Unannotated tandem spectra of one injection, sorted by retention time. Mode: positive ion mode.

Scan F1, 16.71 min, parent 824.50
- above 25% of base peak: 431.2567; 558.2990; 807.5665; 806.5671; 415.2824; 542.3194; 184.0742
- 5-25%: 810.6025; 559.2944; 432.2653; 560.3034; 433.2560; 543.3151; 812.4229; 819.5107; 812.6166; 819.4187; 808.5596; 811.5913; 785.4680; 357.2821; 822.5474; 820.4814; 518.2930; 815.4970; 808.0293; 818.5009; 785.6145

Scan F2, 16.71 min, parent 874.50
- above 25% of base peak: 558.2933; 542.3206; 872.4288; 582.2930; 559.2932
- 5-25%: 543.3290; 560.2851; 851.5303; 862.4951; 544.3255; 601.1008; 863.3876; 871.4436; 868.9174; 855.5470; 850.4442; 616.1848; 842.4701; 489.2114; 850.9928; 865.4329; 866.2996; 499.2078; 862.0527; 858.7057; 583.2980; 566.3195; 505.1859

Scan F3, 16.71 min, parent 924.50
- above 25% of base peak: 558.2924; 542.3221; 546.2817
- 5-25%: 520.3427; 543.3253; 544.3376; 559.2896; 582.2824; 499.2149; 916.2418; 560.2938; 908.2516; 521.3435; 910.4186; 517.2350; 904.4937; 922.9945; 908.4033; 903.4636; 583.2971; 921.4686; 914.2765; 905.3185; 920.4786; 920.9598; 913.5507; 902.8770; 534.2943

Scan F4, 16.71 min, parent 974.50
- above 25% of base peak: 558.2913; 559.2933; 582.2997
- 5-25%: 957.8298; 566.3226; 955.8339; 972.6021; 964.5998; 958.4454; 555.1787; 560.3018; 972.9677; 965.2172; 962.4750; 959.6295; 954.2711; 902.2491; 542.3121; 972.5343; 846.2536; 969.4555; 970.4312; 965.8622; 960.4904; 953.5688; 938.0468; 416.2107; 958.5524

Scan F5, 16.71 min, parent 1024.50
- above 25% of base peak: 558.3012; 616.1798; 1016.6441; 582.2991; 1020.5127; 1002.8214; 1010.5284; 1015.7507; 617.1887
- 5-25%: 560.2843; 1008.5134; 559.2999; 1015.5636; 622.2028; 632.2326; 1020.7262; 1020.8435; 1015.9943; 1012.9683; 1008.0400; 1019.9909; 1013.2099; 1013.4346; 1009.5362; 1001.0467; 1003.3958; 520.3537; 1021.0367

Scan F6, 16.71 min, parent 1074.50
- above 25% of base peak: 558.2969; 559.2966; 582.2971; 1063.6915; 1054.5293; 1063.2002; 1069.4333; 560.3044; 1072.3248; 1065.0153; 1070.3818; 1061.6201
- 5-25%: 1069.6705; 1061.2441; 1060.7013; 1071.8378; 1065.5177; 1057.3511; 1055.8362; 1055.3224; 1053.5758; 1051.4448; 499.2086; 1068.0499; 1066.6704; 1058.4764; 1057.5486; 1052.6515

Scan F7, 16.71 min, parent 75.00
- above 25% of base peak: 59.0502
- 5-25%: 69.0436; 53.0019; 61.0316; 60.0825; 60.0514; 58.0641; 73.0643; 53.0401; 70.0661
- below 5%: 72.0838; 65.0398; 51.0248

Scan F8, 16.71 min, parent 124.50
- above 25% of base peak: 118.0848; 58.0643; 59.0484
- 5-25%: 59.0711; 65.0375; 73.0634; 121.0301; 72.0790; 91.0529; 120.0792; 93.0618; 106.0610; 115.0593; 114.0919; 122.0945; 110.0575; 77.0399; 70.0648; 119.0900; 93.0309
- below 5%: 95.0432; 117.0838; 107.0674; 100.0728; 61.0293; 81.0632; 55.0537; 109.0084

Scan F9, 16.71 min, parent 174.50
- above 25% of base peak: 158.1525; 135.0422; 149.0209; 170.0941
- 5-25%: 107.0467; 135.1022; 162.1178; 158.0935; 152.0654; 105.0681; 161.0840; 73.0638; 150.0256; 163.1215; 144.0860; 153.0692; 152.1423; 165.0779; 77.0364; 163.0378; 121.0292; 93.0684; 91.0548; 102.0914; 110.0957; 117.0628; 164.1237; 118.0666

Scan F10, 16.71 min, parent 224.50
- above 25% of base peak: 149.0246; 205.1611; 119.0505; 165.0553; 93.0721; 159.0678; 220.1815; 145.1006; 219.1758
- 5-25%: 95.0855; 173.0824; 206.1644; 141.0027; 69.0700; 207.0413; 73.0662; 177.1259; 121.1005; 150.0287; 91.0566; 217.1105; 77.0387; 129.0685; 133.1023; 222.1207; 135.1188; 55.0559; 207.1566

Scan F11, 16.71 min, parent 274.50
- above 25% of base peak: 149.0248; 270.3181
- 5-25%: 150.0281; 271.3232; 256.2997; 205.0873
- below 5%: 158.1922; 252.2710; 57.0707; 264.2703; 121.0301

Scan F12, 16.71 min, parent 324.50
- above 25% of base peak: 282.2784; 283.2809; 149.0585
- 5-25%: 320.2949; 312.3298; 285.2089; 314.3382; 252.2670; 214.2532; 112.8944; 264.2679; 304.3025; 113.0584; 121.1022; 317.1122; 293.2076; 114.8913; 295.2360; 315.1279; 135.1184; 321.2541; 143.0849; 91.0536; 95.0832; 300.2901; 315.2300; 67.0544; 81.0671

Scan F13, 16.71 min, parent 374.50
- above 25% of base peak: 357.2790; 372.3119; 358.2816
- 5-25%: 119.0469; 365.2824; 85.0277; 237.1116; 313.2355; 339.2651; 149.0221; 215.1780; 247.1687; 147.1151; 361.2308; 261.1828; 173.1463
- below 5%: 133.0990; 355.0700; 359.2879; 161.1311; 135.1159; 371.2991; 275.2014; 221.1529; 175.1488; 195.1360; 206.1533; 149.1309

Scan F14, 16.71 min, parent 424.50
- above 25% of base peak: 357.2776; 358.2826
- 5-25%: 410.3242; 375.2877; 339.2681; 415.2801; 359.2833; 411.3286
- below 5%: 413.3469; 321.2559; 247.1679; 215.1789; 376.2936; 340.2706; 221.1527; 135.1156; 161.1315; 261.1870

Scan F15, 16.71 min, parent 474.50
- above 25% of base peak: 184.0738; 104.1064
- 5-25%: 464.3131; 337.2784; 341.0182; 445.1256; 453.2351; 465.3206; 469.2172; 429.0934; 147.0653; 415.2862; 342.0208; 369.1253; 446.1216; 430.0990; 282.2750; 460.2661; 454.2561; 221.0862; 257.2276; 452.3564; 433.2601; 207.0343; 281.0536; 124.9986; 416.2905; 461.2633

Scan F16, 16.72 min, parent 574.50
- above 25% of base peak: 558.2935; 559.2966; 499.2220; 560.2935
- 5-25%: 568.3367; 523.2197; 566.3172; 500.2263; 184.0724; 162.9553; 555.1821; 561.3015; 569.3461; 567.3210
- below 5%: 524.2256; 501.2209; 562.3221; 507.2500

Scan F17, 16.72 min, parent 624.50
- above 25% of base peak: 616.1752; 610.1852; 611.1801; 617.1746; 612.1832; 355.0694; 558.2924; 606.2971; 603.2901; 361.2739; 607.2903; 622.1913; 356.0669
- 5-25%: 608.2798; 614.1771; 221.0827; 266.9949; 613.1713; 559.2974; 547.2298; 557.1573; 357.0692; 542.3235; 618.1724; 281.0528; 606.2166; 621.2933; 619.4620

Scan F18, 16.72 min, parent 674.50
- above 25% of base peak: 616.1746; 300.2883; 282.2804; 429.0869; 558.2901; 654.1385; 341.0205; 617.1766; 582.3021; 661.2656; 659.2731; 523.2325; 559.3025; 184.0723
- 5-25%: 651.3990; 584.3110; 281.0508; 665.3842; 221.0863; 664.4167; 671.2802; 660.1580; 653.3779; 543.1475; 542.3137; 661.4081; 583.2902; 652.4126

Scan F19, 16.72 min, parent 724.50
- above 25% of base peak: 703.5784; 704.5826; 184.0747
- 5-25%: 558.2948; 582.2997; 708.4485; 710.3445; 705.5787; 559.3065; 705.1389; 713.4895; 601.0964; 702.5212; 583.3003; 682.4363; 702.3304; 343.0787; 701.3472; 431.2473; 720.3426; 721.3560
- below 5%: 683.4818; 721.4675; 722.1960; 655.1359; 657.1546; 703.3638; 616.1887

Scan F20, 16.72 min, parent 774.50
- above 25% of base peak: 357.2791; 760.5781; 184.0734; 761.5959; 358.2837
- 5-25%: 756.5520; 558.2951; 768.5957; 758.2211; 375.2927; 760.2182; 757.5591; 559.2894; 759.2265; 767.6008; 339.2693; 762.5837; 753.4644; 759.5732; 754.4456; 752.9424; 582.2908; 758.5709; 769.3448; 755.4361; 737.4102; 754.3718; 499.2214

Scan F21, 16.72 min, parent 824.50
- above 25% of base peak: 431.2578; 807.5704; 415.2816; 808.5703; 806.5762; 558.2920
- 5-25%: 432.2528; 542.3249; 809.5889; 785.5919; 184.0757; 810.5960; 416.2847; 822.5361; 433.2545; 559.2917; 601.1036; 802.5911; 817.4305; 357.2811; 619.0825; 520.2766; 820.5466; 811.5916; 810.3680; 560.3109; 786.6044; 819.3544

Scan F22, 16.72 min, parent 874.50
- above 25% of base peak: 558.2962; 582.2916; 861.5142; 542.3086; 469.2117; 566.3207
- 5-25%: 499.2212; 489.2005; 869.9404; 865.5345; 867.3973; 616.1719; 872.5248; 505.1920; 766.9097; 559.3084; 543.3317; 490.2047; 868.2252; 866.5199; 851.4562; 872.3621; 854.4957; 868.5320; 864.4001; 491.2141; 853.4829; 856.5800

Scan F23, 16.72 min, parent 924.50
- above 25% of base peak: 558.2954; 542.3211; 543.3194; 520.3380
- 5-25%: 546.2841; 582.3099; 559.2976; 544.3389; 901.4919; 547.2870; 913.3970; 522.2851; 545.3301; 566.3307; 523.2559; 922.0204; 499.2325; 908.2741; 527.1777; 920.3329; 915.5807; 921.3957; 583.3076; 483.2516; 528.2677; 586.4938; 919.4784; 535.2889

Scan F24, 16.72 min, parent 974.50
- above 25% of base peak: 558.2984; 582.2930; 566.3231; 559.3008
- 5-25%: 583.3008; 499.2245; 560.2995; 972.5972; 567.3264; 972.7871; 702.1620; 606.2115; 952.6003; 967.2335; 959.0759; 534.2928; 584.2532; 953.4744; 962.3675; 957.5283; 951.6115; 523.2145; 601.1169; 568.2646; 970.2913; 959.4042; 957.4172; 750.3439

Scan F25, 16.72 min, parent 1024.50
- above 25% of base peak: 558.2910; 582.2971; 616.1693; 1001.6532
- 5-25%: 559.3124; 1012.4099; 1004.3807; 623.2004; 622.2087; 542.3215; 621.0905; 583.2921; 1018.4620; 980.1257; 518.2994; 527.1647; 520.3519; 1015.3957; 1015.5127; 1013.5425; 1012.6436; 1010.6313; 1003.4175; 416.2002; 560.3115; 1019.4227; 1015.6118; 1012.6076

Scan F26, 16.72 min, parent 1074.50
- above 25% of base peak: 558.3005; 1063.6836; 1064.6973; 582.2939; 1050.6870; 1072.5869; 1068.6592; 1058.4351; 1034.5018; 1053.5830; 560.2898; 1069.3892; 1066.4536; 1062.5004
- 5-25%: 1063.3706; 1057.5486; 660.1646; 1072.3140; 1053.3739; 1062.1276; 1059.4783; 1052.4479; 520.2787; 1054.3381; 1064.4854; 1056.2853; 1047.5195; 1065.6426

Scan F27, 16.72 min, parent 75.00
- above 25% of base peak: 59.0485
- 5-25%: 69.0428; 60.0509; 61.0302; 53.0013; 53.0394; 60.0801; 58.0262
- below 5%: 51.0216; 70.0647; 58.0648

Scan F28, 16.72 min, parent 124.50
- above 25% of base peak: 118.0860; 58.0646; 59.0482
- 5-25%: 59.0716; 65.0373; 73.0653; 72.0793; 121.0300; 119.0889; 122.0923; 114.0883; 120.0849; 70.0634; 96.0767; 91.0521; 71.0503; 109.0113
- below 5%: 77.0380; 55.0534; 109.0834; 60.0485; 100.0741; 80.0473; 103.9534; 115.0549; 67.0521; 69.0690; 79.0545

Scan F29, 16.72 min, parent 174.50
- above 25% of base peak: 158.1551; 149.0260; 135.0472; 158.1021; 163.0396; 105.0684; 161.0950; 170.1012
- 5-25%: 112.8961; 73.0644; 163.1257; 133.0664; 107.0500; 91.0560; 159.1597; 77.0392; 93.0671; 145.1016; 123.1205; 162.1131; 102.0919; 152.1449; 168.0779; 157.0865; 121.0336; 65.0393; 81.0694; 115.0544

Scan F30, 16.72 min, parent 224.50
- above 25% of base peak: 149.0233; 205.1579; 165.0560; 159.0670; 119.0495; 91.0534; 77.0381; 93.0680
- 5-25%: 217.1063; 73.0650; 220.1810; 207.1653; 173.0836; 177.0595; 55.0536; 141.0007; 69.0688; 95.0853; 133.0976; 141.0881; 111.1168; 81.0699; 131.0892; 145.1001; 219.1745; 143.0681; 67.0546; 121.0301

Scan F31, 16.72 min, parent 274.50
- above 25% of base peak: 149.0243; 270.3177
- 5-25%: 271.3188; 150.0271; 256.3008; 205.0898; 252.2690
- below 5%: 264.2682; 201.0463; 121.0279; 57.0702; 158.1910

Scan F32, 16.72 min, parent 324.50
- above 25% of base peak: 282.2778; 283.2788
- 5-25%: 149.0578; 321.2538; 312.3203; 285.2053; 320.2936; 314.3372; 317.1110; 133.0992; 295.2256; 318.2857; 322.2635; 264.2701; 307.2008; 169.1134; 252.2672; 269.2148; 304.3001; 283.1792; 112.8955; 293.2143; 315.3435; 267.1904; 321.1244; 197.9304; 121.0993; 302.2885

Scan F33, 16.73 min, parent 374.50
- above 25% of base peak: 357.2793; 372.3102; 358.2830
- 5-25%: 365.2863; 237.1130; 119.0489; 85.0276; 149.0239; 339.2648; 215.1801; 247.1725; 135.1130; 313.2364; 369.2866; 275.2009; 221.1604; 173.1485; 351.1956; 161.1347
- below 5%: 133.1027; 201.1634; 206.1533; 147.1194; 366.2903; 195.1377; 229.1947; 121.1002; 261.1865

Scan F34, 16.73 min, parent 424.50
- above 25% of base peak: 357.2802; 358.2842
- 5-25%: 410.3277; 375.2922; 339.2711; 415.2826; 413.3500; 411.3320; 359.2873; 215.1818
- below 5%: 321.2585; 376.2931; 340.2739; 416.2868; 403.2480; 221.1517; 229.1960; 247.1731; 415.1563; 243.2101

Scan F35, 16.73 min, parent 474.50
- above 25% of base peak: 184.0735; 104.1083; 341.0147
- 5-25%: 453.2367; 445.1192; 469.2109; 337.2756; 464.3181; 429.0922; 415.2821; 446.1181; 465.3365; 295.0996; 185.0751; 282.2794; 281.0502; 433.2654; 147.0662; 221.0839; 471.2182; 369.1217; 342.0225; 430.0914; 459.2640; 447.1236; 459.1761; 463.3001; 470.2229

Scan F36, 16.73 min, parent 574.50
- above 25% of base peak: 558.2938; 499.2200; 559.2996
- 5-25%: 523.2206; 184.0730; 560.2942; 162.9553; 500.2236; 568.3351; 566.3181; 507.2445; 524.2217; 561.2888; 501.2206; 555.1812; 337.2706
- below 5%: 569.3412; 567.3254; 86.0948; 525.2239; 481.2303

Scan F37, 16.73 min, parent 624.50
- above 25% of base peak: 616.1740; 610.1854; 355.0710; 611.1862; 558.2919; 617.1801; 606.2905; 612.1825; 356.0710
- 5-25%: 361.2758; 557.1602; 622.1899; 621.3054; 469.2119; 603.1017; 281.0526; 607.2924; 613.1857; 357.0663; 614.1930; 535.1569; 618.1733; 221.0844; 601.1042; 606.2123; 267.0017; 603.2966; 499.2193

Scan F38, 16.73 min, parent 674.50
- above 25% of base peak: 616.1703; 300.2863; 617.1818; 659.2614; 282.2823; 429.0910; 665.3682; 654.1345; 582.2864
- 5-25%: 558.2951; 583.2957; 671.3176; 657.2889; 669.3156; 184.0711; 341.0196; 655.1440; 662.3414; 523.2346; 431.0956; 430.0905; 355.0687; 665.2626; 655.3025; 666.3690; 663.2518; 660.2769; 584.3057

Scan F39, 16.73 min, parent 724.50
- above 25% of base peak: 703.5709; 184.0724; 704.5751
- 5-25%: 558.2960; 682.4593; 705.5759; 582.2961; 666.4885; 708.4290; 709.4173; 559.2762; 343.0746; 706.5745; 706.1486; 701.3476; 601.0947; 711.4177; 714.1683; 713.3420; 655.1300; 648.0897; 683.4548; 707.1697; 719.4137; 185.0754
- below 5%: 717.3749; 700.2346; 357.2827

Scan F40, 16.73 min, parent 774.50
- above 25% of base peak: 357.2777; 184.0712; 760.5767; 758.2247; 358.2820; 558.2960
- 5-25%: 767.5724; 761.5814; 756.5444; 768.5870; 375.2941; 758.5645; 759.2315; 770.5782; 754.3916; 759.5490; 761.4233; 757.3864; 768.4968; 753.5101; 762.5755; 761.2135; 755.4262; 339.2705; 760.2202; 762.3986; 559.2937; 601.0892

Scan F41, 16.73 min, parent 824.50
- above 25% of base peak: 431.2548; 807.5668; 415.2803; 806.5618; 808.5695; 432.2536; 558.2919
- 5-25%: 810.5967; 184.0719; 416.2825; 542.3169; 809.5536; 822.5424; 357.2758; 820.5197; 433.2550; 786.5782; 582.3028; 785.5772; 811.6095; 559.2928; 819.5178; 411.3184; 601.0924; 583.2871; 606.2888; 811.5097; 410.3199

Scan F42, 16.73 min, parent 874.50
- above 25% of base peak: 558.2929; 489.2140; 869.4001; 852.4554; 559.2934; 861.5211; 582.2933; 505.1747; 863.3964; 858.4597; 859.4894; 542.3287; 870.4292; 616.1734; 112.8964; 499.2147; 857.3943
- 5-25%: 866.5107; 865.2889; 853.4724; 851.4864; 863.5173; 470.2229; 543.3248; 871.9763; 865.5186; 601.0964; 678.3794

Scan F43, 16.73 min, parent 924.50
- above 25% of base peak: 542.3220; 558.2960; 546.2876; 582.3018
- 5-25%: 543.3272; 921.4879; 559.3043; 527.1717; 906.2531; 547.2775; 520.2871; 520.3503; 919.5010; 920.4226; 886.2102; 915.3530; 909.3276; 913.9254; 922.0385; 902.8024; 584.3012; 560.3010; 915.5020; 566.3274; 544.3371; 828.2124; 921.3470; 917.3269

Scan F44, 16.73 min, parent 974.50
- above 25% of base peak: 558.2946; 566.3225; 559.2959; 582.3018; 972.5701; 583.2974
- 5-25%: 965.3888; 951.4316; 956.6185; 606.2258; 959.8097; 956.3842; 556.2597; 966.3967; 972.7421; 951.6010; 584.2951; 567.3216; 560.3013; 499.2241; 962.5242; 959.4160; 604.0963; 958.6181; 970.4311; 690.3787; 902.2311; 417.2303

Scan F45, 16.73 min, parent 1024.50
- above 25% of base peak: 558.2902; 582.2964; 1008.4579; 1010.6970; 559.2986; 616.1655; 1013.6297; 992.7077; 1009.5425; 1008.5347; 1002.6033; 1004.4084; 499.2246; 1001.1618
- 5-25%: 1003.3740; 632.2349; 603.0993; 1013.2588; 1011.3397; 1005.5650; 1017.3441; 1011.4699; 956.1687; 1022.7658; 617.1439; 810.9294; 1021.3433; 1020.5717

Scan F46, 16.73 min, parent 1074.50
- above 25% of base peak: 558.2948; 1061.6698; 582.2968; 1053.3816; 1063.6805; 1069.4828; 1053.5981; 1062.4670; 1066.5027; 1052.3885; 1066.6702; 1072.4065; 1054.5643; 1055.0505; 1039.5851; 1069.6935; 1064.6722; 1067.3474; 1067.0659; 1050.5143; 1061.4086; 1059.5210; 1054.8304; 1051.6681; 560.2928; 616.1830; 702.3195; 1068.6863

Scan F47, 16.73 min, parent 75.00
- above 25% of base peak: 59.0484
- 5-25%: 69.0441; 53.0015; 60.0527; 61.0378; 58.8692; 70.0644; 60.0822
- below 5%: 53.0381; 58.0260

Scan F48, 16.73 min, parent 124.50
- above 25% of base peak: 118.0848; 58.0647; 59.0482; 59.0717; 65.0375
- 5-25%: 77.0372; 121.0308; 109.0096; 72.0791; 91.0534; 73.0646; 122.0958; 58.0261; 70.0651; 117.0705; 100.0736; 119.0885; 121.0820; 55.0546; 66.0390; 104.1060; 116.0676; 86.0597; 79.0421
- below 5%: 56.0493; 68.9791; 51.0236; 57.0560

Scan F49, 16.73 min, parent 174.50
- above 25% of base peak: 158.1559; 149.0238; 135.0445; 133.0644; 170.0982
- 5-25%: 107.0509; 91.0549; 172.1117; 73.0651; 135.1089; 112.8965; 105.0704; 161.1046; 77.0390; 115.0539; 157.1068; 155.0840; 159.1105; 152.0633; 133.1008; 157.0847; 65.0386; 59.0510; 102.0917; 171.1016; 167.1068; 123.1179; 151.0518

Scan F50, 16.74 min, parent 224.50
- above 25% of base peak: 149.0243; 205.1577; 119.0509; 159.0651; 217.1079; 165.0549; 207.1662; 91.0538; 220.1804; 219.1727; 209.1530; 177.0557; 73.0665
- 5-25%: 93.0703; 222.1115; 140.9990; 193.1562; 211.2026; 158.0277; 147.0839; 145.1003; 129.0683; 195.1309; 206.1629; 95.0851; 135.1133; 214.0930; 214.2498

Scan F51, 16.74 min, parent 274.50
- above 25% of base peak: 149.0235; 270.3148
- 5-25%: 150.0270; 256.2996; 271.3207
- below 5%: 205.0874; 158.1899; 201.0488; 264.2654; 57.0702; 252.2711

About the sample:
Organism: Homo sapiens
Acquired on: TripleTOF 5600+
Sample: method: SWATH positive mode; material: serum; clinical group: NASH without carcinoma
Title: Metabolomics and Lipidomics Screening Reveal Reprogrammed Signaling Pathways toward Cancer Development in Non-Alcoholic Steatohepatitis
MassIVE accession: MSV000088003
